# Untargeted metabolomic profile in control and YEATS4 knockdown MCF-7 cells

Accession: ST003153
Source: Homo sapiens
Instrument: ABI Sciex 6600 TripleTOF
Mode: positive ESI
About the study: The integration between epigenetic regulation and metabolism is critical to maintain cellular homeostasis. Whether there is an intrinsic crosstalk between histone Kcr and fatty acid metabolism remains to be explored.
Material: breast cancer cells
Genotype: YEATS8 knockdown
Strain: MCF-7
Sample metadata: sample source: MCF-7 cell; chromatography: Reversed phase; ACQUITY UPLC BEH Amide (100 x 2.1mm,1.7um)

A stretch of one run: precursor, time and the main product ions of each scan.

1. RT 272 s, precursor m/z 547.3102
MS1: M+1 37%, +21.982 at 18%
283.184|999 547.304|473
311.178|360 382.230|360
212.113|216 354.236|216
70.067|144 127.096|144
286.160|144 487.052|144
74.061|72 129.104|72
155.088|72 157.081|72

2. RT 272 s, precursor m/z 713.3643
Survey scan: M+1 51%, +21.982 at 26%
429.212|999 530.256|713
677.335|433 447.225|346
346.165|173 368.189|173
570.298|173 651.313|173
68.061|87 72.002|87
129.107|87 185.105|87
203.122|87 210.059|87

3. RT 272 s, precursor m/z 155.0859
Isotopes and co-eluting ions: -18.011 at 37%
95.064|999 137.073|130
96.074|98 68.051|65
71.942|65 109.082|65
110.075|65 155.086|65
43.024|33 49.006|33
54.032|33 56.052|33
67.049|33 80.002|33

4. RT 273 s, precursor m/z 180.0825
56.967|999 45.036|203
142.991|203 145.995|203
69.913|102 81.004|102
95.067|102 96.058|102
109.074|102 112.011|102
115.149|102 134.101|102
143.151|102 165.096|102

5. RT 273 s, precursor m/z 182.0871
98.977|999 99.981|393
83.000|209 111.005|148
54.988|134 71.953|45
91.058|45 55.991|34
56.966|34

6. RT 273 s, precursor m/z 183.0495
100.974|999 98.977|572
73.044|337 108.999|337
126.024|337 83.000|270
84.000|270 99.979|270
44.050|202 56.965|202
102.082|202 108.015|202
54.990|135 55.989|135

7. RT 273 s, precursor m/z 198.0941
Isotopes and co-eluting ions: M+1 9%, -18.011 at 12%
98.978|999 138.070|316
96.058|310 54.986|71

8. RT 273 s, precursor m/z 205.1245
118.067|999 146.065|809
72.083|794 98.977|497
132.083|226 144.088|213
91.057|156 142.069|149
130.065|126 143.079|126
170.068|126 188.077|126
115.054|101 159.097|101

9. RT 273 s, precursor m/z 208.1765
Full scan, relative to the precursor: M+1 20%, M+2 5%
193.151|999 84.996|515
146.061|515 123.074|386
126.021|386 192.142|386
106.967|257 118.070|257
157.832|257 178.128|257
40.987|129 55.994|129
56.966|129 59.045|129

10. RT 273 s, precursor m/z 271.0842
98.977|999 170.054|167
153.021|140 230.080|89
124.046|77 56.966|61
140.044|59 152.073|54
171.035|43 72.961|32
83.978|32 188.066|32

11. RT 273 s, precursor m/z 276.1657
98.977|999 86.097|397
56.969|127 99.981|127
107.073|127 117.064|127
153.028|127 163.073|127
170.057|127 174.124|127
216.067|127 218.979|127
84.081|64 103.957|64

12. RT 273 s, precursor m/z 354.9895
182.983|999 163.979|666
200.985|666 214.963|666
270.065|666 314.080|666
40.932|333 98.066|333
98.974|333 127.068|333
133.086|333 153.033|333
156.933|333 160.162|333

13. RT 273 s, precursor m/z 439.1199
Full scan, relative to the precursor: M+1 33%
439.115|999 396.116|587
421.098|587 214.959|440
99.052|293 294.968|293
296.970|293 312.933|293
359.155|293 151.822|147
169.929|147 179.881|147
194.905|147 195.133|147

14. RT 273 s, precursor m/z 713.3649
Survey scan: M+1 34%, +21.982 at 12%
530.260|999 429.209|844
677.349|410 346.170|232
411.210|232 447.233|186
695.334|186 368.194|139
512.250|139 548.264|139
570.295|139 267.156|93
310.147|93 328.172|93

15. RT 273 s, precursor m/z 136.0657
119.039|999 136.066|443
67.031|169 92.031|169
94.042|169 46.999|85
65.017|85 83.052|85
91.057|85 109.057|85
41.039|42 44.049|42
49.016|42 63.025|42

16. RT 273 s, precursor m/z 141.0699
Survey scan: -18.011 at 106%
81.046|999 95.064|241
123.059|82

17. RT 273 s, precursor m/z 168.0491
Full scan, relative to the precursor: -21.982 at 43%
81.047|999 122.089|912
120.085|763 108.015|610
43.032|458 59.050|458
79.054|458 86.001|458
103.060|458 123.057|458
126.029|458 150.063|458
44.052|305 45.034|305

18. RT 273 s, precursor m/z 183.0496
100.977|999 73.042|942
108.997|321 126.023|297
44.050|162 84.003|162
108.015|162 112.008|162
56.966|108 58.028|108
83.002|108 98.985|108
99.983|108 110.077|108

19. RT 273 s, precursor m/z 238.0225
100.977|999 125.006|999
126.059|999 196.921|999
46.064|500 56.050|500
56.966|500 72.083|500
86.100|500 108.012|500
109.054|500 111.008|500
111.971|500 120.062|500

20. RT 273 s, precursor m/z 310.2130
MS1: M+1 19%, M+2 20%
163.971|999 170.057|563
198.086|563 98.977|422
180.073|422 57.077|282
101.063|282 147.082|282
149.102|282 152.075|282
181.992|282 184.013|282
236.135|282 256.975|282

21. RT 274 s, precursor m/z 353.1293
198.982|999 312.068|540
163.975|433 144.072|324
186.088|324 204.043|324
60.043|216 86.098|216
126.061|216 138.059|216
188.010|216 266.064|216
66.084|108 96.047|108

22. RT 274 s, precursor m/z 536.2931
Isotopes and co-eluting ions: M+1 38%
281.064|999 155.083|772
355.213|619 86.100|314
240.180|314 268.177|314
518.283|314 147.070|251
415.052|251 132.107|188
198.983|188 269.124|188
327.218|188 337.198|188

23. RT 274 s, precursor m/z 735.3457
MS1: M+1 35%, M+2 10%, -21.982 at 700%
735.339|999 268.170|64
281.060|64 536.289|64
155.090|42 663.554|42
691.331|42 169.988|21
183.147|21 224.953|21
229.831|21 245.167|21
246.289|21 270.245|21

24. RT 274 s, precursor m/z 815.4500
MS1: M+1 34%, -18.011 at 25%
735.346|999 537.299|297
390.228|149 684.357|149
690.440|149 815.442|149
168.930|74 180.160|74
211.832|74 236.274|74
240.736|74 243.279|74
244.051|74 262.074|74

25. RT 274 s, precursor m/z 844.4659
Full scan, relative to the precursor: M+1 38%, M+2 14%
548.277|999 713.375|707
530.269|578 447.231|347
695.372|347 429.197|231
501.584|231 677.353|231
169.984|116 234.047|116
241.937|116 267.135|116
269.276|116 281.199|116

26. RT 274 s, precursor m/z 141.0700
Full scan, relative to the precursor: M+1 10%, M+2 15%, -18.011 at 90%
81.048|999 95.064|242
123.059|116 82.056|46

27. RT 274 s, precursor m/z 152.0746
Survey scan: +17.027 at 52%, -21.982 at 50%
63.009|999 56.051|811
81.046|152 89.024|152
61.012|114 107.076|114
60.889|76 77.039|76
106.051|76 134.064|76
135.030|76 50.013|38
51.006|38 59.052|38

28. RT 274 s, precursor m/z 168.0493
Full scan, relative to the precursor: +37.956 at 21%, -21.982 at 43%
122.088|999 120.083|799
43.031|599 44.050|599
84.996|599 105.064|599
126.029|599 45.055|400
59.050|400 60.961|400
77.039|400 93.059|400
94.069|400 95.064|400

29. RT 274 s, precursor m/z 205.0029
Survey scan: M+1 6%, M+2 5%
163.975|999 56.965|480
118.070|245 146.063|202
144.084|113 100.010|112
142.070|60 72.081|43
120.932|43 143.077|43
170.070|43 181.985|43
117.070|35 130.073|35

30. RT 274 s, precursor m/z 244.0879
163.973|999 56.965|573
101.010|573 83.002|459
60.047|229 100.010|229
111.009|229 112.051|229
112.923|229 118.091|229
120.930|229 124.029|229
144.087|229 198.185|229

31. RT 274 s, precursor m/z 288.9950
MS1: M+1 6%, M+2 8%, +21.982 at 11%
163.975|999 288.998|65
181.987|59

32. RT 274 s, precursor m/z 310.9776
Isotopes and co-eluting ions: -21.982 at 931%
163.971|999 181.989|233
48.029|58 52.901|58
84.988|58 100.003|58
112.045|58 116.990|58
139.046|58 150.051|58
151.058|58 153.016|58
164.097|58 167.034|58

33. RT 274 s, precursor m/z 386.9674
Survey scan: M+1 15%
126.026|999 273.015|432
386.964|203 214.961|152
279.960|152 346.016|152
98.977|101 108.013|101
163.973|101 234.932|101
251.044|101 261.942|101
262.051|101 357.922|101

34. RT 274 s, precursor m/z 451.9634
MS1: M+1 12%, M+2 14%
451.959|999 126.023|220
163.978|147 273.006|147
276.919|147 326.941|147
344.968|147 411.002|147
50.911|73 86.094|73
108.856|73 170.206|73
202.980|73 209.198|73

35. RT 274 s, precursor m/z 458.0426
126.024|999 414.022|519
127.028|106 169.989|106
270.021|106 289.000|106
415.021|106 416.015|106
251.044|80 271.026|80
128.018|53 271.797|53
289.988|53 307.014|53

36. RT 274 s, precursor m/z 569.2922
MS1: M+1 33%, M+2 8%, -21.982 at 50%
569.288|999 443.973|311
126.020|234 148.011|156
184.074|156 270.016|156
414.022|156 416.006|156
422.229|156 458.036|156
92.857|78 123.961|78
132.109|78 147.172|78

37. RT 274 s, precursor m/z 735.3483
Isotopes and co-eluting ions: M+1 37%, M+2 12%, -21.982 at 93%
735.350|999 395.040|719
569.298|160 664.046|160
42.047|80 69.965|80
143.141|80 144.106|80
148.004|80 149.896|80
191.179|80 209.251|80
231.898|80 238.167|80

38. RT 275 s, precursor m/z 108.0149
81.048|999 44.052|500
58.934|500 64.965|500
42.069|428 43.045|428
49.898|428 51.978|428
53.040|428 54.959|428
67.053|428 71.904|428
72.070|428 72.946|428

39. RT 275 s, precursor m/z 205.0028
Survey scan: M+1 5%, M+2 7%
163.973|999 56.965|538
118.067|263 146.065|223
100.010|149 144.084|128
120.930|96 161.955|72
44.050|61 181.991|48
72.081|38 74.975|38
85.991|38 91.054|38

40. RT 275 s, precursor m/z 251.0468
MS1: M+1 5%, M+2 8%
126.026|999 108.015|129
44.050|47

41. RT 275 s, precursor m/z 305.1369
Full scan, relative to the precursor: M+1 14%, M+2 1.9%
126.026|999 150.059|245
112.087|171 110.075|160
270.095|146 232.116|130
226.107|122 124.080|113
108.013|112 95.064|92
214.105|89 199.087|77
305.134|71 243.132|66

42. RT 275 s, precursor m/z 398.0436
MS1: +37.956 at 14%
148.007|999 273.015|570
126.023|155 288.996|95
132.105|40 86.097|36

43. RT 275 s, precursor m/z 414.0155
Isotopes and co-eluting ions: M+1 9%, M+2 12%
288.998|999 163.973|53
307.002|40

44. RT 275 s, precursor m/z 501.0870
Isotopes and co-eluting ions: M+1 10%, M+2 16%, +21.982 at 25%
126.026|999 251.044|853
288.996|263

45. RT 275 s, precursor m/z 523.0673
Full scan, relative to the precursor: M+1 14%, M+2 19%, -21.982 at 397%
148.009|999 273.032|478
398.043|157 126.023|111
251.044|102

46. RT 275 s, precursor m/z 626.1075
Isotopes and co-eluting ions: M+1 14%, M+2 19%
251.047|999 376.064|196
126.024|85

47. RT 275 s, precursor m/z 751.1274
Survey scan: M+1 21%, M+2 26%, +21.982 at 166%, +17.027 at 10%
501.087|999 376.067|887
251.044|873 126.024|78
626.111|74

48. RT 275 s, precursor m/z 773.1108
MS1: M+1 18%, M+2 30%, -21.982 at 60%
523.071|999 398.048|151
376.062|54 648.075|43
501.074|35

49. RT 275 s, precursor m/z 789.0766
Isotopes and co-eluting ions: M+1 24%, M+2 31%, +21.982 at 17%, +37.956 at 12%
539.027|999 414.014|893
664.046|443 523.064|261
476.530|78 398.043|52
601.544|41 288.986|31
648.093|31 789.083|31

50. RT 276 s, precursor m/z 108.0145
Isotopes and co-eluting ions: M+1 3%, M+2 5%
44.051|999 54.036|500
41.903|428 42.931|428
46.901|428 47.917|428
48.935|428 51.953|428
57.934|428 66.916|428
67.980|428 71.087|428
74.939|428 79.970|428

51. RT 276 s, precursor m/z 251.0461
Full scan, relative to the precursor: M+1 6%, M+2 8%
126.026|999 108.015|144
44.050|36

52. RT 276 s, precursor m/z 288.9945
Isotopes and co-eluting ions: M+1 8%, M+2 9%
126.026|999 163.973|596
108.013|108

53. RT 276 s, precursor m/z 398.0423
148.009|999 273.015|581
126.026|149 288.993|122
132.107|82 163.971|78
86.098|39 291.032|31

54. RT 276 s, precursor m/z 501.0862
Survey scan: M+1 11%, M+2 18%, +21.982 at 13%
126.026|999 251.047|883

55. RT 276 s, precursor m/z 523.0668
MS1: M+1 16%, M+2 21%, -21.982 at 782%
148.007|999 273.029|546
398.029|206 126.026|137
251.051|132

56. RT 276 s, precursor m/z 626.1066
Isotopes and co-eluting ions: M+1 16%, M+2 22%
251.044|999 376.067|167
126.024|79

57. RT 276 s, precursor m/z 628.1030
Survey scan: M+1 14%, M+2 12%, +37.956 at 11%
251.047|999 253.041|442
376.062|218 126.026|184
378.067|114

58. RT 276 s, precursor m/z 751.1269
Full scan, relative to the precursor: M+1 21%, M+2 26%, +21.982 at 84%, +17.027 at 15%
501.087|999 376.070|764
251.044|406 126.024|70
626.108|48 751.128|32

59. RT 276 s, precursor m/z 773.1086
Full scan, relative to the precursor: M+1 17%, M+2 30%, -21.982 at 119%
523.071|999 398.046|172
648.100|50 501.081|33

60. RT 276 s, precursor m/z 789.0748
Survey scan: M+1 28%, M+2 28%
539.040|999 414.016|594
664.057|417 523.067|387
476.527|150 398.037|54
539.539|38 601.544|38
773.121|38 789.076|38

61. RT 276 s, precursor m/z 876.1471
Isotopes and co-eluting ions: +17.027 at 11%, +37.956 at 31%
626.108|999 501.084|539
751.116|105 376.067|83
539.036|65 251.040|64
414.016|49

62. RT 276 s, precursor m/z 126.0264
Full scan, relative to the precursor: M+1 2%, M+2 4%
44.052|999 64.972|41

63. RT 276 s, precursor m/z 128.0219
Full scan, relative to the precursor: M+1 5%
44.050|999 66.969|64

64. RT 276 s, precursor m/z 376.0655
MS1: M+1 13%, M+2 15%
126.024|999 108.015|35

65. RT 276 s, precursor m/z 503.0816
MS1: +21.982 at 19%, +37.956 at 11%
126.026|999 251.045|609
253.042|470 128.020|235
127.020|55 252.045|55
41.049|37 83.039|37
242.937|37 270.165|37

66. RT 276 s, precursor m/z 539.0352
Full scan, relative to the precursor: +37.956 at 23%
414.014|999 288.996|464
163.984|179 415.024|33

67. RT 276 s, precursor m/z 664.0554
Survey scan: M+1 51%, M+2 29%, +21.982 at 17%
414.014|999 288.996|31

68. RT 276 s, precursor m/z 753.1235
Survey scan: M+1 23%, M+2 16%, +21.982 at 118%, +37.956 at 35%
503.084|999 376.073|870
414.017|846 501.087|737
378.068|442 251.049|268
253.042|215 502.085|161
377.068|107 539.027|107
595.782|107 626.101|107
628.111|107 55.978|54

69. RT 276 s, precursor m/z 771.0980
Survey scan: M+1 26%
458.548|999 395.032|695
396.038|603 503.084|553
457.561|530 520.048|392
521.051|392 376.065|314
458.048|314 501.078|314
502.088|314 251.047|235
504.077|235 520.573|235

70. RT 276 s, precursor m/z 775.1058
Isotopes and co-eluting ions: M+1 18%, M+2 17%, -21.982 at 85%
525.063|999 523.068|499
775.108|164 400.048|163
398.052|117 524.074|92
650.084|92 395.035|55
396.033|55 148.006|37
273.025|37 275.040|37
376.062|37 414.000|37

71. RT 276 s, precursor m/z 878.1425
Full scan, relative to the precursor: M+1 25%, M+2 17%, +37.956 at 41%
628.104|999 503.084|487
626.098|377 501.091|363
502.082|164 525.069|164
751.140|131 753.129|131
523.061|98 170.103|66
376.056|66 398.046|66
400.036|66 524.087|66

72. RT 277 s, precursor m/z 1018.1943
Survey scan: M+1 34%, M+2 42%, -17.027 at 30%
876.152|999 751.125|874
1001.164|228 626.105|105
628.104|72 813.630|72
501.094|54 320.881|36
503.081|36

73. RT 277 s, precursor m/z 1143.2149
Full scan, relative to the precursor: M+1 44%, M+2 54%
1001.168|999 876.169|486
1126.169|190 751.136|171
626.112|76 938.667|45
1018.200|45 501.087|30
789.076|30 1002.187|30

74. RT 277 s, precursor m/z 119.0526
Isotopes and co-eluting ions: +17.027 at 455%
91.057|999 65.040|901
63.026|152 56.059|121
59.074|91 73.087|91
90.051|91 41.044|61
51.024|61 60.077|61
75.027|61 77.007|61
101.047|61 46.996|30

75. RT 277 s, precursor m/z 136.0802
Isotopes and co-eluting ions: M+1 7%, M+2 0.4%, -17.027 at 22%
91.057|999 65.040|177
107.052|150 77.041|74
119.040|38

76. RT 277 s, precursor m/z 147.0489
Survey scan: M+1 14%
91.058|999 65.040|301
84.085|254 119.051|250
56.051|56 77.042|45
67.057|34 103.058|34
107.056|34

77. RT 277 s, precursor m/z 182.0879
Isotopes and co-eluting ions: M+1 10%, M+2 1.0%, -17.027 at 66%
91.057|999 119.052|470
123.048|391 136.081|338
95.052|337 77.042|59
107.052|36

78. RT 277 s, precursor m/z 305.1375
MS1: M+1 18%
150.061|999 91.058|987
110.074|702 270.098|657
112.090|641 226.105|469
119.052|392 243.132|378
232.117|345 136.081|339
244.115|333 214.105|331
156.082|304 123.048|302

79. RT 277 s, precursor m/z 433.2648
86.098|999 270.095|727
147.116|568 150.063|564
110.074|492 112.088|427
433.266|386 243.134|374
226.107|345 124.077|326
260.210|306 244.121|297
130.089|291 214.107|278

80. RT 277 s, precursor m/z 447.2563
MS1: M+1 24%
447.261|999 72.083|250
175.127|191 257.169|133
85.104|107 86.100|80
158.099|80 71.090|53
142.101|53 149.025|53
174.063|53 182.091|53
249.065|53 273.127|53

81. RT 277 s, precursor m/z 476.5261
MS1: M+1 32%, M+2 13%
288.989|999 414.014|541
447.258|460 295.000|171
126.028|114 131.939|114
162.044|114 345.058|114
76.061|57 85.100|57
94.954|57 123.048|57
136.075|57 163.954|57

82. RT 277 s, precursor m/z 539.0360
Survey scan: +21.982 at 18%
414.014|999 288.994|560
163.984|177 307.003|30

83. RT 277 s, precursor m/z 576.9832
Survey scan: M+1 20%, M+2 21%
451.963|999 576.984|148
326.947|111 414.028|111
289.003|74 469.988|74
476.015|74 102.914|37
108.961|37 123.977|37
126.024|37 136.053|37
149.049|37 163.979|37

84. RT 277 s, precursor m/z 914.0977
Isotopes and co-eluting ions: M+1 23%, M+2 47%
789.076|999 664.062|946
451.972|142 539.034|142
414.008|95 601.542|95
713.053|95 726.566|95
870.056|95 914.097|95
175.086|47 191.802|47
193.876|47 198.883|47

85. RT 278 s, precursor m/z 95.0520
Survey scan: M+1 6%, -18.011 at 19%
77.043|999 51.025|327
53.042|92 65.045|69
50.019|46 55.019|46

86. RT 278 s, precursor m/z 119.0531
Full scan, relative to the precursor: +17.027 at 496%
65.040|999 91.056|819
56.058|797 73.085|471
55.056|333 58.061|180
72.083|150 57.058|89
41.039|45 40.027|36

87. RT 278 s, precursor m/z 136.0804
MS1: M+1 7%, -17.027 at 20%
91.056|999 65.039|168
107.052|158 77.042|48
117.058|31

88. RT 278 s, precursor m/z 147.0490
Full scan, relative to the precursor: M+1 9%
91.056|999 65.040|283
119.051|270 84.084|217
77.042|43 107.050|34

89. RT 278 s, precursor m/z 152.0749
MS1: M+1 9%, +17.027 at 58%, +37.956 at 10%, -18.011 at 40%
56.050|999 63.009|844
65.040|236 91.059|236
89.027|177 106.067|177
107.037|177 61.013|118
79.054|118 94.063|118
119.049|118 53.040|59
58.061|59 74.025|59

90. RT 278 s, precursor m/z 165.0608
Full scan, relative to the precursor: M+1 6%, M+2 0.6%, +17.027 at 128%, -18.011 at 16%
95.051|999 77.040|519
91.056|388 119.052|272
123.048|239 82.998|214
111.006|94 109.069|70
53.039|69 65.040|65
103.056|57 67.055|34

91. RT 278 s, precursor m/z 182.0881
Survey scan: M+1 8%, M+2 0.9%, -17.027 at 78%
91.056|999 119.052|500
123.048|383 95.051|306
136.081|295 77.040|67
107.052|37
